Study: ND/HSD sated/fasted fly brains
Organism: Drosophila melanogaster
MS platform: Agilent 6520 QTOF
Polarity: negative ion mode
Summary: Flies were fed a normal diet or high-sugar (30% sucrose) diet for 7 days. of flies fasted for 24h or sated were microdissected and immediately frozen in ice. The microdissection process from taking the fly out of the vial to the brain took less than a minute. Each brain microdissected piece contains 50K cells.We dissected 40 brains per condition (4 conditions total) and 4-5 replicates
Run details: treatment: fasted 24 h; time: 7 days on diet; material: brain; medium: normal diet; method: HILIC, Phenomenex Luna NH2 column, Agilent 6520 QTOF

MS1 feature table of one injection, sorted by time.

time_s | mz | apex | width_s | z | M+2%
1461 | 639.783 | 1.2e3 | 133 | - | -
1461 | 372.967 | 6.3e2 | 9 | - | -
1462 | 358.880 | 1.8e3 | 130 | - | -
1462 | 1041.040 | 1.6e3 | 56 | - | -
1462 | 655.794 | 1.2e3 | 142 | - | -
1462 | 581.809 | 1.0e3 | 45 | 1 | -
1462 | 291.084 | 8.6e2 | 38 | - | -
1462 | 176.980 | 8.5e2 | 63 | - | -
1462 | 337.062 | 8.0e2 | 4 | - | -
1462 | 356.846 | 6.5e2 | 13 | - | -
1463 | 254.906 | 1.7e3 | 38 | - | -
1463 | 596.816 | 1.7e3 | 28 | - | -
1463 | 272.883 | 1.4e3 | 155 | - | -
1463 | 198.955 | 1.2e3 | 12 | - | -
1463 | 276.929 | 1.1e3 | 18 | - | -
1463 | 637.786 | 1.1e3 | 211 | - | -
1463 | 295.889 | 1.0e3 | 12 | - | -
1463 | 838.744 | 1.0e3 | 20 | - | -
1463 | 208.070 | 9.7e2 | 16 | - | -
1463 | 1002.916 | 9.7e2 | 10 | - | -
1463 | 313.900 | 9.6e2 | 37 | - | -
1463 | 561.815 | 8.7e2 | 16 | - | -
1463 | 672.754 | 7.4e2 | 27 | - | -
1464 | 212.912 | 1.4e3 | 55 | - | -
1464 | 253.019 | 9.1e2 | 28 | - | -
1464 | 287.911 | 8.0e2 | 52 | - | -
1464 | 400.860 | 7.5e2 | 26 | - | -
1464 | 357.880 | 6.9e2 | 33 | - | -
1464 | 216.917 | 6.8e2 | 12 | - | -
1464 | 559.806 | 6.8e2 | 28 | - | -
1465 | 330.905 | 1.8e3 | 6 | - | -
1465 | 314.893 | 1.7e3 | 52 | - | -
1465 | 270.928 | 1.1e3 | 9 | - | -
1465 | 492.793 | 9.1e2 | 15 | - | -
1465 | 175.954 | 8.8e2 | 20 | - | -
1465 | 59.015 | 8.8e2 | 23 | - | -
1465 | 716.760 | 7.3e2 | 54 | - | -
1465 | 604.806 | 6.5e2 | 10 | - | -
1466 | 374.852 | 1.4e3 | 33 | 1 | -
1466 | 348.855 | 7.8e2 | 16 | - | -
1466 | 733.768 | 7.3e2 | 46 | - | -
1466 | 674.793 | 7.1e2 | 54 | - | -
1466 | 736.764 | 6.9e2 | 16 | - | -
1466 | 271.879 | 6.9e2 | 39 | - | -
1466 | 701.796 | 6.6e2 | 51 | - | -
1467 | 416.872 | 1.8e3 | 176 | 1 | -
1467 | 516.794 | 1.2e3 | 6 | - | -
1467 | 390.869 | 1.1e3 | 11 | - | -
1467 | 432.832 | 9.5e2 | 84 | - | -
1467 | 141.017 | 8.2e2 | 17 | - | -
1467 | 198.994 | 7.9e2 | 11 | - | -
1467 | 491.803 | 7.6e2 | 10 | - | -
1467 | 422.859 | 7.0e2 | 4 | - | -
1467 | 983.985 | 6.6e2 | 8 | - | -
1467 | 356.993 | 6.4e2 | 56 | - | -
1467 | 708.775 | 6.4e2 | 49 | - | -
1468 | 285.047 | 1.0e3 | 31 | - | -
1468 | 621.824 | 1.0e3 | 111 | - | -
1468 | 253.022 | 9.3e2 | 12 | - | -
1468 | 431.832 | 8.9e2 | 31 | - | -
1468 | 630.791 | 8.4e2 | 12 | - | -
1469 | 176.930 | 1.7e3 | 18 | - | -
1469 | 330.902 | 1.5e3 | 11 | - | -
1469 | 639.785 | 1.3e3 | 46 | - | -
1469 | 554.815 | 1.3e3 | 27 | - | -
1469 | 254.956 | 9.3e2 | 21 | - | -
1469 | 613.784 | 7.8e2 | 28 | - | -
1469 | 550.768 | 7.5e2 | 96 | - | -
1469 | 350.853 | 6.7e2 | 15 | - | -
1469 | 138.980 | 6.5e2 | 17 | - | -
1469 | 236.914 | 6.3e2 | 12 | - | -
1469 | 177.039 | 6.3e2 | 6 | - | -
1470 | 276.879 | 9.9e2 | 60 | - | -
1470 | 726.793 | 9.2e2 | 18 | - | -
1470 | 984.002 | 7.0e2 | 16 | - | -
1470 | 373.859 | 6.5e2 | 11 | - | -
1471 | 413.824 | 1.5e3 | 9 | - | -
1471 | 150.941 | 8.3e2 | 5 | - | -
1471 | 735.772 | 7.7e2 | 59 | - | -
1471 | 208.067 | 6.9e2 | 6 | - | -
1472 | 339.896 | 1.4e3 | 50 | - | -
1472 | 353.858 | 1.3e3 | 39 | - | -
1472 | 332.884 | 8.9e2 | 11 | - | -
1473 | 700.797 | 1.3e3 | 57 | - | -
1473 | 176.045 | 1.2e3 | 138 | - | -
1473 | 364.889 | 1.0e3 | 93 | - | -
1473 | 593.785 | 6.8e2 | 21 | - | -
1474 | 354.856 | 1.3e3 | 57 | - | -
1474 | 700.799 | 1.2e3 | 29 | - | -
1474 | 521.847 | 6.7e2 | 16 | - | -
1474 | 613.779 | 6.4e2 | 8 | - | -
1474 | 492.802 | 6.3e2 | 55 | - | -
1474 | 778.774 | 6.3e2 | 72 | - | -
1475 | 533.812 | 1.8e3 | 151 | - | -
1475 | 537.807 | 8.8e2 | 15 | - | -
1475 | 551.812 | 7.7e2 | 13 | - | -
1475 | 452.826 | 6.9e2 | 19 | - | -
1476 | 595.802 | 9.4e2 | 20 | - | -
1476 | 198.999 | 7.9e2 | 38 | - | -
1477 | 150.938 | 9.7e2 | 7 | - | -
